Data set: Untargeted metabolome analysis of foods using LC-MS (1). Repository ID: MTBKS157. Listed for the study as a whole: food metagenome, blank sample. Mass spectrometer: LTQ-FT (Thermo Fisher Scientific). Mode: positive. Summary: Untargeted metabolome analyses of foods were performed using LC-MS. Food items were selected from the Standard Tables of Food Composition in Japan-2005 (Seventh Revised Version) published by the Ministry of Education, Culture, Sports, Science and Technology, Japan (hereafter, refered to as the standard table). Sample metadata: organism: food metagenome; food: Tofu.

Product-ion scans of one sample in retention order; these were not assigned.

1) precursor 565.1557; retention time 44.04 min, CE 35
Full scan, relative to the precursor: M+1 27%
mass/charge | 271.088 | 272.057 | 273.109 | 403.092 | 404.218 | 405.216 | 433.143 | 434.080 | 435.116
height | 8 | 11 | 2 | 3 | 8 | 2 | 38 | 100 | 28

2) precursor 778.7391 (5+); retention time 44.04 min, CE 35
mass/charge | 741.781 | 759.669 | 765.758 | 766.722 | 768.603 | 793.840 | 811.053 | 811.862 | 815.705 | 901.209 | 905.494 | 922.210 | 923.079 | 927.204 | 929.495 | 951.733 | 955.872 | 958.499 | 1025.845 | 1058.031 | 1086.781 | 1823.328 | 1830.109 | 1922.986 | 1932.214 | 1962.673 | 1992.655 | 1996.139
height | 9 | 7 | 8 | 20 | 20 | 34 | 10 | 7 | 100 | 10 | 8 | 9 | 17 | 77 | 9 | 23 | 9 | 16 | 10 | 34 | 7 | 8 | 9 | 12 | 9 | 35 | 32 | 38

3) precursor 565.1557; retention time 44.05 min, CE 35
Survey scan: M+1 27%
mass/charge | 271.099 | 272.102 | 403.102 | 433.055 | 434.101
height | 13 | 4 | 10 | 100 | 35

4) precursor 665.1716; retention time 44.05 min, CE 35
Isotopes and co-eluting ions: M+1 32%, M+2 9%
mass/charge | 255.067 | 503.209 | 599.849 | 631.612 | 646.480
height | 100 | 78 | 2 | 2 | 2

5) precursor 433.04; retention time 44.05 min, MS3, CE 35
mass/charge | 271.082
height | 100

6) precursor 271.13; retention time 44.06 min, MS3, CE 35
mass/charge | 61.886 | 112.810 | 144.967 | 149.016 | 152.957 | 159.081 | 187.040 | 196.986 | 215.103 | 225.190 | 227.128 | 229.008 | 243.124 | 252.886
height | 2 | 2 | 14 | 20 | 73 | 17 | 5 | 7 | 100 | 12 | 5 | 2 | 75 | 27

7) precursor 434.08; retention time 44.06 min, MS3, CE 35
mass/charge | 271.076 | 272.171 | 416.125
height | 43 | 100 | 3

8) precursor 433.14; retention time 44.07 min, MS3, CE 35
mass/charge | 271.092
height | 100

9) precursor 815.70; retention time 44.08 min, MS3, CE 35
mass/charge | 314.140 | 315.124 | 461.134 | 556.430 | 705.249 | 719.589 | 740.221 | 748.100 | 769.575 | 770.296 | 774.756 | 781.778 | 785.534 | 789.338 | 792.386 | 793.369 | 794.369 | 795.109 | 796.175 | 797.047 | 797.880 | 799.733 | 803.746 | 804.625
height | 6 | 4 | 5 | 3 | 9 | 13 | 17 | 4 | 3 | 8 | 21 | 14 | 3 | 28 | 10 | 17 | 100 | 52 | 10 | 17 | 14 | 69 | 12 | 36

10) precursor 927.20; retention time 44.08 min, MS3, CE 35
mass/charge | 402.277 | 429.333 | 430.192 | 472.520 | 516.241 | 536.105 | 693.331 | 742.911 | 793.565 | 811.528 | 881.298 | 883.544 | 885.947 | 890.941 | 906.448 | 907.334 | 910.545 | 911.440 | 914.007 | 915.460 | 922.209
height | 36 | 5 | 38 | 7 | 11 | 5 | 8 | 6 | 53 | 44 | 46 | 45 | 48 | 5 | 3 | 17 | 15 | 100 | 66 | 49 | 9

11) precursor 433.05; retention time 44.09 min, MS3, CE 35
mass/charge | 271.083 | 415.140
height | 100 | 2

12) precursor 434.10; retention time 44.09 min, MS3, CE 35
mass/charge | 271.173 | 272.191 | 416.301
height | 48 | 100 | 3

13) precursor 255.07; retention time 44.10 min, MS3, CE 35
mass/charge | 120.921 | 136.998 | 145.071 | 149.076 | 157.175 | 180.956 | 187.242 | 199.140 | 209.057 | 210.848 | 226.940 | 237.158
height | 2 | 47 | 21 | 3 | 4 | 8 | 2 | 100 | 8 | 12 | 51 | 6

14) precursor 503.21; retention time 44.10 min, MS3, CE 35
mass/charge | 255.076
height | 100

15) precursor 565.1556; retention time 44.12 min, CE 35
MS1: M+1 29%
mass/charge | 271.163 | 403.216 | 433.050
height | 16 | 7 | 100

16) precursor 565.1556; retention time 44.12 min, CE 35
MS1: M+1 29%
mass/charge | 177.078 | 271.165 | 272.054 | 273.153 | 369.007 | 373.186 | 403.126 | 404.182 | 405.126 | 433.071 | 434.113 | 435.196 | 485.876 | 515.105 | 548.506 | 549.392
height | 7 | 11 | 8 | 4 | 4 | 2 | 6 | 9 | 4 | 33 | 100 | 56 | 3 | 3 | 5 | 5

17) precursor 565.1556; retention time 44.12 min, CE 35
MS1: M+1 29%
mass/charge | 271.104 | 272.076 | 403.210 | 404.208 | 433.045 | 434.091
height | 14 | 4 | 11 | 3 | 100 | 43

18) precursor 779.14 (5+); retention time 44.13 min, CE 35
mass/charge | 760.060 | 763.413 | 765.315 | 766.548 | 767.217 | 768.561 | 793.882 | 810.909 | 811.683 | 815.614 | 900.764 | 918.447 | 922.310 | 923.026 | 927.168 | 936.339 | 944.214 | 951.498 | 955.891 | 959.009 | 1025.643 | 1058.278 | 1087.542 | 1890.294 | 1941.778 | 1982.544 | 1990.959 | 1996.253
height | 10 | 12 | 9 | 19 | 9 | 18 | 37 | 18 | 9 | 90 | 9 | 10 | 12 | 20 | 100 | 13 | 20 | 20 | 19 | 11 | 11 | 26 | 9 | 10 | 11 | 14 | 15 | 24

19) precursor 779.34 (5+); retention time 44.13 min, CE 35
mass/charge | 763.109 | 766.747 | 768.362 | 769.094 | 793.929 | 811.382 | 815.711 | 898.518 | 901.141 | 905.520 | 922.980 | 926.996 | 927.692 | 936.323 | 940.716 | 944.642 | 947.209 | 951.626 | 955.696 | 1057.900 | 1058.647 | 1086.892 | 1866.059 | 1945.206 | 1961.202 | 1968.197 | 1990.211 | 1996.477
height | 6 | 15 | 13 | 6 | 13 | 20 | 63 | 6 | 7 | 13 | 11 | 29 | 16 | 12 | 4 | 15 | 5 | 6 | 7 | 15 | 5 | 7 | 6 | 100 | 18 | 8 | 7 | 8

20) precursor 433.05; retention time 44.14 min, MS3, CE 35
mass/charge | 271.071
height | 100

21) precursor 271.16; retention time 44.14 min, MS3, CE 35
mass/charge | 144.983 | 148.986 | 150.934 | 153.009 | 158.781 | 187.266 | 215.035 | 225.034 | 243.139 | 253.162
height | 22 | 38 | 3 | 100 | 4 | 2 | 63 | 24 | 98 | 29

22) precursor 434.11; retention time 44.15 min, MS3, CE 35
mass/charge | 271.085 | 272.082 | 368.157
height | 36 | 100 | 2

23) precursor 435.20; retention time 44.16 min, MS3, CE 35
mass/charge | 271.129 | 272.090 | 273.220
height | 53 | 71 | 100

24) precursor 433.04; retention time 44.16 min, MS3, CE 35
mass/charge | 271.074
height | 100

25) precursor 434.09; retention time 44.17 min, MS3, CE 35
mass/charge | 271.147 | 272.183 | 350.243
height | 42 | 100 | 2

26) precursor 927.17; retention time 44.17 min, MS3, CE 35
mass/charge | 274.193 | 360.998 | 393.630 | 418.914 | 430.368 | 431.919 | 462.624 | 516.641 | 521.471 | 846.912 | 850.005 | 857.183 | 868.307 | 880.565 | 881.281 | 883.985 | 884.586 | 897.201 | 900.181 | 905.085 | 906.639 | 908.227 | 910.281 | 910.989 | 911.615 | 913.749 | 915.784 | 918.112
height | 9 | 17 | 5 | 7 | 56 | 6 | 8 | 7 | 6 | 15 | 21 | 63 | 13 | 50 | 35 | 20 | 32 | 26 | 60 | 5 | 51 | 38 | 12 | 100 | 18 | 15 | 54 | 46

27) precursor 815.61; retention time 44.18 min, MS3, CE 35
mass/charge | 274.325 | 518.293 | 742.709 | 745.981 | 747.768 | 764.596 | 769.711 | 783.613 | 789.165 | 793.275 | 794.131 | 796.919 | 799.639 | 801.485 | 806.505
height | 5 | 3 | 10 | 7 | 2 | 5 | 41 | 6 | 20 | 7 | 15 | 11 | 100 | 24 | 26

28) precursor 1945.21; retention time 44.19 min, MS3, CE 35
mass/charge | 1853.304 | 1862.562 | 1876.663 | 1893.460 | 1894.877 | 1902.317 | 1913.723 | 1919.605 | 1929.042 | 1936.073 | 1938.850
height | 14 | 4 | 2 | 2 | 4 | 6 | 3 | 2 | 10 | 100 | 3

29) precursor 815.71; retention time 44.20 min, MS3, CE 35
mass/charge | 314.041 | 315.022 | 761.085 | 765.525 | 769.477 | 771.977 | 773.419 | 778.471 | 779.363 | 787.106 | 787.764 | 789.382 | 790.216 | 792.134 | 792.792 | 794.007 | 795.271 | 796.870 | 797.742 | 799.654 | 800.308 | 800.965 | 804.201
height | 5 | 4 | 4 | 3 | 15 | 10 | 5 | 3 | 8 | 16 | 11 | 14 | 5 | 23 | 39 | 82 | 100 | 12 | 21 | 74 | 9 | 3 | 22

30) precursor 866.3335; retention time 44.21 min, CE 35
mass/charge | 754.743 | 763.679 | 806.022 | 838.188 | 846.501 | 847.296
height | 44 | 100 | 48 | 37 | 42 | 41

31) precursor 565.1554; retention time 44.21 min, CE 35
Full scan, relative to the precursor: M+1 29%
mass/charge | 271.072 | 272.094 | 273.132 | 310.151 | 351.123 | 365.409 | 375.236 | 404.348 | 405.056 | 432.943 | 434.064 | 435.204 | 437.151 | 522.135 | 523.498 | 548.083 | 549.437 | 557.503
height | 9 | 4 | 5 | 2 | 2 | 3 | 2 | 15 | 4 | 15 | 100 | 44 | 3 | 2 | 5 | 2 | 9 | 3

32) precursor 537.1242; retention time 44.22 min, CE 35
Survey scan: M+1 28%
mass/charge | 195.978 | 289.060 | 314.862 | 325.102 | 357.062 | 367.268 | 369.304 | 404.136 | 405.385 | 417.493 | 424.147 | 428.213 | 436.204 | 439.318 | 443.004 | 455.215 | 459.199 | 478.574 | 479.441 | 500.103 | 501.465 | 503.105 | 505.123 | 518.499 | 519.242 | 520.519 | 527.576 | 528.607
height | 11 | 5 | 10 | 23 | 20 | 7 | 8 | 9 | 37 | 22 | 14 | 7 | 14 | 6 | 7 | 5 | 27 | 17 | 15 | 13 | 26 | 11 | 27 | 62 | 100 | 6 | 45 | 10

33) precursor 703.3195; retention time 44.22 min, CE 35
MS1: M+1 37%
mass/charge | 214.032 | 313.099 | 341.255 | 398.130 | 409.200 | 427.118 | 438.269 | 444.281 | 456.239 | 462.347 | 464.117 | 471.282 | 481.160 | 482.212 | 499.190 | 567.294 | 585.451 | 595.315 | 613.282 | 631.314 | 639.412 | 640.320 | 657.527 | 667.285 | 668.545 | 673.564 | 685.348 | 686.484
height | 4 | 4 | 7 | 4 | 5 | 4 | 5 | 4 | 9 | 6 | 4 | 4 | 28 | 7 | 78 | 5 | 9 | 12 | 100 | 82 | 4 | 6 | 6 | 10 | 6 | 5 | 88 | 10

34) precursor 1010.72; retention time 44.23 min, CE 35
mass/charge | 485.591 | 549.099 | 606.091 | 614.547 | 696.643 | 714.466 | 741.399 | 755.028 | 763.439 | 764.188 | 767.555 | 785.459 | 855.889 | 884.774 | 895.633 | 898.566 | 907.434 | 959.825 | 967.110 | 968.035 | 969.738 | 970.647 | 973.770 | 977.812 | 988.356 | 989.501 | 992.724 | 993.545
height | 41 | 28 | 15 | 14 | 17 | 34 | 16 | 38 | 85 | 100 | 29 | 25 | 15 | 51 | 19 | 16 | 30 | 15 | 34 | 19 | 80 | 21 | 19 | 62 | 16 | 18 | 15 | 15

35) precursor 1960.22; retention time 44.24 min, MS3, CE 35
mass/charge | 1845.765 | 1852.955 | 1854.330 | 1856.635 | 1870.760 | 1888.927 | 1912.058 | 1922.516 | 1924.715 | 1935.483 | 1936.998 | 1943.893 | 1944.629 | 1946.841 | 1948.922 | 1953.606
height | 2 | 8 | 3 | 100 | 8 | 13 | 11 | 14 | 6 | 7 | 6 | 2 | 4 | 3 | 86 | 4

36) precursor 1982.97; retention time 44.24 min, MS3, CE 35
mass/charge | 1805.354 | 1821.479 | 1846.695 | 1860.347 | 1872.722 | 1884.642 | 1888.806 | 1901.535 | 1903.495 | 1915.874 | 1922.612 | 1930.383 | 1932.446 | 1944.122 | 1946.205 | 1954.651 | 1956.265 | 1960.915 | 1968.021 | 1970.088 | 1971.989 | 1974.726 | 1975.998 | 1980.653
height | 5 | 4 | 2 | 2 | 4 | 5 | 6 | 8 | 29 | 11 | 3 | 7 | 11 | 4 | 3 | 100 | 23 | 2 | 14 | 5 | 19 | 9 | 28 | 4

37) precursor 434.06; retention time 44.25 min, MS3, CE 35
mass/charge | 260.146 | 271.072 | 272.130 | 416.286
height | 3 | 47 | 100 | 2

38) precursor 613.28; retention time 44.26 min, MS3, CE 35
mass/charge | 217.211 | 225.357 | 241.423 | 408.929 | 427.348 | 440.150 | 444.273 | 473.154 | 514.416 | 567.335 | 569.207 | 585.428 | 595.423
height | 9 | 16 | 45 | 13 | 14 | 15 | 85 | 12 | 44 | 63 | 45 | 87 | 100

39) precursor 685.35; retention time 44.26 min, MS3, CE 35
mass/charge | 310.892 | 481.226 | 513.746 | 613.524 | 668.523
height | 25 | 41 | 37 | 100 | 29

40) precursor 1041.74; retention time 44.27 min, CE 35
mass/charge | 515.935 | 558.243 | 585.277 | 740.871 | 741.715 | 811.498 | 829.435 | 832.446 | 879.750 | 900.388 | 901.521 | 903.991 | 922.187 | 927.702 | 944.328 | 957.514 | 958.632 | 981.327 | 1000.790 | 1001.416 | 1002.538 | 1005.745 | 1006.540 | 1009.706 | 1010.677 | 1022.743 | 1024.038 | 1028.430
height | 12 | 16 | 10 | 7 | 9 | 23 | 8 | 9 | 12 | 41 | 10 | 10 | 7 | 8 | 12 | 17 | 27 | 50 | 9 | 13 | 21 | 100 | 22 | 9 | 11 | 7 | 13 | 16

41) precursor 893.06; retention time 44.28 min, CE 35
mass/charge | 425.081 | 521.249 | 712.955 | 740.443 | 799.689 | 811.452 | 818.104 | 829.526 | 830.421 | 836.785 | 837.502 | 838.693 | 846.250 | 856.854 | 859.616 | 860.465 | 862.182 | 863.269 | 864.412 | 865.406 | 867.532 | 868.376 | 870.313 | 872.665 | 873.848 | 877.696 | 879.081 | 880.358
height | 3 | 5 | 5 | 4 | 4 | 6 | 4 | 12 | 4 | 9 | 3 | 4 | 4 | 6 | 22 | 4 | 100 | 8 | 10 | 6 | 9 | 5 | 8 | 5 | 3 | 4 | 13 | 6

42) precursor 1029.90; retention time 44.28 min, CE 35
mass/charge | 477.885 | 540.383 | 597.201 | 652.586 | 794.715 | 809.486 | 811.541 | 825.013 | 829.417 | 834.005 | 863.616 | 866.738 | 882.485 | 890.270 | 891.042 | 900.407 | 901.865 | 925.841 | 944.610 | 967.113 | 990.848 | 991.601 | 993.684 | 994.589 | 995.336 | 1008.228 | 1011.084 | 1014.405
height | 6 | 6 | 9 | 6 | 7 | 5 | 6 | 6 | 7 | 6 | 6 | 6 | 6 | 11 | 5 | 23 | 18 | 9 | 11 | 5 | 32 | 9 | 100 | 25 | 5 | 10 | 14 | 9

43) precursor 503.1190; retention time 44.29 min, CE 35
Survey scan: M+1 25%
mass/charge | 255.060 | 467.266 | 484.762
height | 100 | 2 | 3

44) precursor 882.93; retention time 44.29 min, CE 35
mass/charge | 485.403 | 684.563 | 737.843 | 787.748 | 802.088 | 806.193 | 807.709 | 811.632 | 812.594 | 825.049 | 829.424 | 833.324 | 839.660 | 846.523 | 849.498 | 852.069 | 853.212 | 854.240 | 855.613 | 856.746 | 858.089 | 858.904 | 860.381 | 863.620 | 864.382 | 867.535 | 870.167 | 871.087
height | 4 | 4 | 4 | 5 | 4 | 5 | 4 | 7 | 4 | 6 | 8 | 7 | 7 | 5 | 26 | 100 | 4 | 4 | 7 | 5 | 4 | 21 | 4 | 8 | 4 | 13 | 22 | 4

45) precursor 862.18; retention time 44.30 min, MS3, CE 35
mass/charge | 342.542 | 443.058 | 498.340 | 526.553 | 582.176 | 611.834 | 666.712 | 684.554 | 704.509 | 713.194 | 713.970 | 723.269 | 749.397 | 764.556 | 767.546 | 768.290 | 773.663 | 794.205 | 799.321 | 804.329 | 807.075 | 808.173 | 812.574 | 818.646 | 822.856 | 828.388 | 836.210 | 851.867
height | 4 | 6 | 10 | 5 | 4 | 4 | 10 | 19 | 32 | 100 | 4 | 7 | 48 | 18 | 7 | 6 | 35 | 12 | 26 | 5 | 4 | 14 | 5 | 25 | 27 | 20 | 13 | 10

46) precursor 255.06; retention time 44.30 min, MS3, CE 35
mass/charge | 136.966 | 145.054 | 153.054 | 155.009 | 157.091 | 165.010 | 181.051 | 185.113 | 187.120 | 199.054 | 209.174 | 210.999 | 227.111 | 237.113
height | 60 | 8 | 2 | 3 | 6 | 3 | 5 | 3 | 2 | 100 | 5 | 7 | 71 | 29

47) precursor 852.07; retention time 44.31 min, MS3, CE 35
mass/charge | 296.154 | 381.375 | 397.126 | 469.285 | 485.866 | 497.569 | 498.697 | 501.807 | 569.176 | 586.440 | 596.271 | 613.330 | 620.302 | 636.419 | 654.686 | 656.280 | 699.827 | 713.473 | 714.421 | 719.984 | 740.172 | 750.431 | 762.237 | 770.783 | 787.426 | 793.722 | 839.548 | 842.060
height | 6 | 12 | 15 | 11 | 12 | 12 | 6 | 7 | 9 | 7 | 12 | 13 | 21 | 9 | 15 | 23 | 7 | 100 | 11 | 16 | 17 | 13 | 13 | 25 | 10 | 60 | 32 | 7

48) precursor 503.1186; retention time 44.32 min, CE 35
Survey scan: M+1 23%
mass/charge | 255.059 | 485.037
height | 100 | 2

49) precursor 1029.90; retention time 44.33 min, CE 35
mass/charge | 408.152 | 409.318 | 514.099 | 611.250 | 675.765 | 789.394 | 821.983 | 829.448 | 830.242 | 833.426 | 834.268 | 879.801 | 882.470 | 883.511 | 885.231 | 890.013 | 894.917 | 925.721 | 927.272 | 939.637 | 944.461 | 951.364 | 990.504 | 991.222 | 993.767 | 994.795 | 1007.151 | 1008.445
height | 4 | 3 | 3 | 3 | 5 | 3 | 5 | 16 | 5 | 4 | 4 | 3 | 4 | 4 | 9 | 4 | 4 | 4 | 5 | 5 | 7 | 4 | 17 | 6 | 100 | 9 | 9 | 6

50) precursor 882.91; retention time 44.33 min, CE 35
mass/charge | 486.292 | 558.253 | 559.161 | 679.910 | 703.414 | 732.589 | 745.400 | 772.236 | 779.011 | 806.278 | 812.544 | 824.916 | 829.368 | 832.940 | 837.197 | 839.655 | 846.625 | 849.494 | 850.581 | 851.935 | 852.733 | 855.698 | 856.726 | 858.081 | 859.015 | 863.501 | 867.390 | 873.341
height | 3 | 3 | 2 | 3 | 3 | 4 | 3 | 3 | 4 | 4 | 4 | 8 | 9 | 3 | 3 | 3 | 3 | 20 | 3 | 100 | 7 | 12 | 3 | 10 | 11 | 9 | 3 | 3

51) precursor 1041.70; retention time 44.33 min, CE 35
mass/charge | 703.920 | 793.224 | 811.290 | 811.920 | 812.568 | 824.604 | 829.297 | 855.945 | 882.493 | 898.992 | 900.420 | 901.466 | 921.340 | 936.337 | 943.264 | 949.573 | 957.332 | 965.000 | 981.378 | 1001.543 | 1002.182 | 1002.794 | 1004.270 | 1005.645 | 1009.486 | 1011.891 | 1023.318 | 1025.283
height | 5 | 7 | 9 | 11 | 9 | 8 | 22 | 5 | 13 | 8 | 22 | 6 | 6 | 16 | 15 | 7 | 22 | 11 | 35 | 6 | 8 | 48 | 6 | 100 | 10 | 6 | 7 | 5
